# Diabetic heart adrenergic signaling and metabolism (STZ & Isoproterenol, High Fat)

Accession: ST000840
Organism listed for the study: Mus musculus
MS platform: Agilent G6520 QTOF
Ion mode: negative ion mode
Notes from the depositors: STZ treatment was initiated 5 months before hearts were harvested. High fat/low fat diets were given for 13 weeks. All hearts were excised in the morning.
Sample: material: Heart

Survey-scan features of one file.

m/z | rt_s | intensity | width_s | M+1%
361.191 | 1633 | 7.4e2 | 33 | -
177.042 | 1633 | 6.8e2 | 7 | -
644.961 | 1635 | 8.2e2 | 8 | -
440.875 | 1635 | 6.1e2 | 21 | -
297.156 | 1636 | 1.3e3 | 9 | -
353.202 | 1636 | 9.8e2 | 11 | -
217.103 | 1636 | 6.3e2 | 19 | -
580.963 | 1637 | 9.3e2 | 19 | -
276.935 | 1637 | 7.5e2 | 5 | -
539.150 | 1637 | 6.7e2 | 7 | -
350.865 | 1639 | 9.8e2 | 9 | -
1122.020 | 1639 | 8.6e2 | 80 | -
591.338 | 1639 | 7.4e2 | 30 | -
397.228 | 1639 | 7.1e2 | 9 | -
279.162 | 1640 | 1.1e3 | 12 | -
358.881 | 1640 | 7.0e2 | 34 | -
546.106 | 1640 | 6.8e2 | 14 | -
366.885 | 1640 | 6.0e2 | 10 | -
444.969 | 1641 | 8.0e2 | 8 | -
579.078 | 1642 | 1.4e3 | 16 | 43
505.281 | 1642 | 6.5e2 | 13 | -
494.976 | 1642 | 6.3e2 | 7 | -
302.928 | 1643 | 7.5e2 | 21 | -
501.275 | 1643 | 7.2e2 | 7 | -
323.188 | 1643 | 6.5e2 | 8 | -
539.143 | 1643 | 6.3e2 | 17 | -
249.036 | 1643 | 6.1e2 | 19 | -
675.374 | 1643 | 6.1e2 | 17 | -
219.846 | 1643 | 6.1e2 | 36 | -
280.902 | 1643 | 6.0e2 | 11 | -
349.205 | 1644 | 1.0e3 | 8 | -
337.898 | 1644 | 9.5e2 | 9 | -
587.108 | 1644 | 8.5e2 | 15 | -
569.097 | 1645 | 1.0e3 | 19 | 40
463.118 | 1645 | 1.0e3 | 16 | -
446.129 | 1645 | 7.6e2 | 9 | -
318.884 | 1645 | 7.5e2 | 7 | -
268.905 | 1646 | 7.4e2 | 11 | -
367.236 | 1646 | 7.3e2 | 12 | -
195.032 | 1646 | 6.3e2 | 8 | -
281.249 | 1647 | 1.2e3 | 24 | -
713.180 | 1647 | 8.3e2 | 16 | -
327.027 | 1647 | 6.2e2 | 11 | -
159.893 | 1648 | 6.4e2 | 23 | -
638.953 | 1648 | 6.1e2 | 10 | -
280.906 | 1648 | 5.9e2 | 19 | -
307.196 | 1649 | 1.5e3 | 11 | -
259.922 | 1649 | 1.5e3 | 76 | -
273.882 | 1649 | 9.6e2 | 16 | -
318.888 | 1649 | 9.4e2 | 42 | -
338.897 | 1649 | 7.9e2 | 26 | -
197.958 | 1649 | 7.3e2 | 21 | -
577.133 | 1649 | 6.1e2 | 9 | -
581.369 | 1650 | 7.5e2 | 12 | -
318.149 | 1650 | 6.9e2 | 16 | -
120.036 | 1650 | 6.8e2 | 18 | -
996.012 | 1650 | 6.4e2 | 45 | -
289.058 | 1651 | 1.5e3 | 13 | -
364.890 | 1651 | 9.3e2 | 43 | -
350.863 | 1651 | 8.6e2 | 11 | -
588.958 | 1651 | 6.2e2 | 10 | -
195.907 | 1652 | 1.4e3 | 72 | -
381.232 | 1652 | 1.4e3 | 9 | -
208.071 | 1652 | 8.9e2 | 14 | -
515.281 | 1652 | 7.5e2 | 12 | -
469.278 | 1653 | 7.0e2 | 12 | -
435.276 | 1653 | 6.4e2 | 20 | -
192.911 | 1653 | 6.1e2 | 32 | -
425.259 | 1654 | 7.4e2 | 13 | -
475.300 | 1654 | 6.7e2 | 20 | -
459.299 | 1655 | 8.0e2 | 11 | -
466.129 | 1655 | 7.9e2 | 23 | -
448.276 | 1655 | 6.7e2 | 30 | -
503.274 | 1656 | 7.2e2 | 10 | -
275.107 | 1657 | 1.0e3 | 42 | -
313.909 | 1657 | 6.3e2 | 84 | -
321.211 | 1658 | 1.5e3 | 10 | 33
351.221 | 1658 | 1.1e3 | 9 | -
380.980 | 1658 | 1.1e3 | 13 | -
330.981 | 1658 | 9.2e2 | 23 | -
120.040 | 1658 | 7.1e2 | 24 | -
233.044 | 1659 | 1.2e3 | 33 | -
473.289 | 1659 | 8.1e2 | 29 | -
285.097 | 1659 | 7.8e2 | 15 | -
380.905 | 1659 | 7.4e2 | 41 | -
389.310 | 1659 | 6.9e2 | 11 | -
617.345 | 1659 | 6.5e2 | 15 | -
365.225 | 1659 | 6.2e2 | 22 | -
395.251 | 1660 | 9.3e2 | 9 | -
335.224 | 1661 | 6.7e2 | 10 | -
439.276 | 1662 | 7.1e2 | 14 | -
603.961 | 1664 | 1.3e3 | 215 | -
361.191 | 1664 | 6.1e2 | 25 | -
517.152 | 1665 | 1.6e3 | 27 | -
136.893 | 1665 | 1.0e3 | 64 | -
489.280 | 1665 | 8.6e2 | 8 | -
638.206 | 1665 | 7.2e2 | 8 | -
494.971 | 1665 | 6.3e2 | 20 | -
276.932 | 1666 | 8.8e2 | 34 | -
480.970 | 1667 | 9.8e2 | 39 | -
481.176 | 1667 | 7.7e2 | 20 | -
174.956 | 1668 | 1.2e3 | 111 | -
449.291 | 1668 | 8.3e2 | 27 | -
518.151 | 1668 | 6.3e2 | 22 | -
316.882 | 1669 | 9.2e2 | 9 | -
269.246 | 1669 | 7.5e2 | 7 | -
635.358 | 1669 | 6.7e2 | 10 | -
581.365 | 1670 | 8.9e2 | 18 | -
713.190 | 1671 | 1.0e3 | 29 | -
177.040 | 1672 | 8.3e2 | 11 | -
660.207 | 1672 | 7.1e2 | 19 | -
674.479 | 1672 | 6.8e2 | 20 | -
273.884 | 1673 | 1.1e3 | 47 | -
330.976 | 1673 | 9.1e2 | 29 | -
461.282 | 1673 | 8.8e2 | 18 | -
445.232 | 1674 | 6.2e2 | 8 | -
318.150 | 1675 | 7.7e2 | 13 | -
195.030 | 1675 | 6.4e2 | 19 | -
280.982 | 1675 | 6.2e2 | 25 | -
177.044 | 1676 | 7.4e2 | 16 | -
289.062 | 1678 | 1.2e3 | 41 | -
473.284 | 1678 | 7.3e2 | 31 | -
501.270 | 1678 | 6.2e2 | 21 | -
447.268 | 1679 | 7.9e2 | 10 | -
136.894 | 1680 | 8.2e2 | 19 | -
463.283 | 1680 | 6.4e2 | 10 | -
325.187 | 1681 | 1.0e3 | 7 | -
280.905 | 1681 | 6.4e2 | 10 | -
285.098 | 1682 | 9.8e2 | 19 | -
577.138 | 1682 | 6.1e2 | 6 | -
260.918 | 1683 | 8.8e2 | 10 | -
233.047 | 1684 | 1.0e3 | 15 | -
844.607 | 1684 | 8.4e2 | 28 | -
230.916 | 1684 | 7.2e2 | 18 | -
327.028 | 1684 | 6.2e2 | 15 | -
157.124 | 1684 | 5.9e2 | 7 | -
519.107 | 1685 | 6.1e2 | 13 | -
443.133 | 1686 | 8.9e2 | 71 | -
318.887 | 1686 | 7.4e2 | 10 | -
271.101 | 1686 | 6.3e2 | 30 | -
442.138 | 1687 | 7.3e2 | 26 | -
287.915 | 1688 | 9.9e2 | 26 | -
249.037 | 1688 | 6.4e2 | 18 | -
369.242 | 1689 | 7.8e2 | 36 | -
338.898 | 1689 | 7.5e2 | 32 | -
358.886 | 1689 | 7.1e2 | 12 | -
489.278 | 1690 | 7.1e2 | 8 | -
291.097 | 1690 | 6.6e2 | 21 | -
276.933 | 1690 | 6.1e2 | 15 | -
447.275 | 1691 | 8.5e2 | 5 | -
461.287 | 1691 | 7.2e2 | 7 | -
120.038 | 1691 | 6.7e2 | 45 | -
333.267 | 1692 | 9.4e2 | 29 | -
369.246 | 1692 | 7.6e2 | 8 | -
487.287 | 1693 | 8.3e2 | 11 | -
422.228 | 1693 | 8.1e2 | 21 | -
724.500 | 1694 | 6.7e2 | 41 | -
313.256 | 1694 | 6.4e2 | 28 | -
233.046 | 1695 | 1.1e3 | 7 | -
589.170 | 1695 | 7.9e2 | 22 | 43
489.284 | 1695 | 7.3e2 | 15 | -
174.060 | 1696 | 8.4e2 | 12 | -
393.290 | 1696 | 7.5e2 | 29 | -
554.196 | 1696 | 6.2e2 | 6 | -
171.139 | 1696 | 6.1e2 | 35 | -
487.282 | 1697 | 9.3e2 | 42 | -
553.195 | 1697 | 8.0e2 | 23 | -
681.161 | 1697 | 6.6e2 | 14 | -
422.234 | 1699 | 8.5e2 | 21 | -
660.202 | 1699 | 6.9e2 | 26 | -
602.234 | 1699 | 6.6e2 | 29 | -
445.232 | 1699 | 6.1e2 | 6 | -
233.043 | 1700 | 1.2e3 | 16 | -
260.921 | 1700 | 1.2e3 | 87 | -
241.215 | 1700 | 8.9e2 | 47 | -
247.047 | 1701 | 1.2e3 | 30 | -
358.882 | 1702 | 7.2e2 | 25 | -
449.287 | 1702 | 6.4e2 | 26 | -
325.027 | 1703 | 9.2e2 | 36 | -
368.247 | 1703 | 7.0e2 | 26 | -
503.277 | 1703 | 6.0e2 | 28 | -
156.950 | 1704 | 7.1e2 | 7 | -
269.244 | 1704 | 6.6e2 | 8 | -
639.210 | 1705 | 9.3e2 | 25 | 46
311.910 | 1706 | 6.9e2 | 38 | -
409.247 | 1706 | 6.6e2 | 39 | -
325.188 | 1707 | 1.0e3 | 5 | -
330.976 | 1707 | 9.2e2 | 33 | -
276.930 | 1708 | 6.8e2 | 28 | -
390.298 | 1708 | 6.6e2 | 6 | -
416.265 | 1708 | 6.5e2 | 31 | -
465.130 | 1709 | 1.1e3 | 19 | -
318.883 | 1709 | 7.2e2 | 30 | -
1017.963 | 1709 | 6.2e2 | 89 | -
233.046 | 1710 | 1.2e3 | 29 | -
335.903 | 1710 | 9.4e2 | 37 | -
660.207 | 1710 | 6.5e2 | 13 | -
871.622 | 1710 | 6.0e2 | 29 | -
289.059 | 1711 | 1.4e3 | 25 | -
433.295 | 1711 | 1.2e3 | 24 | -
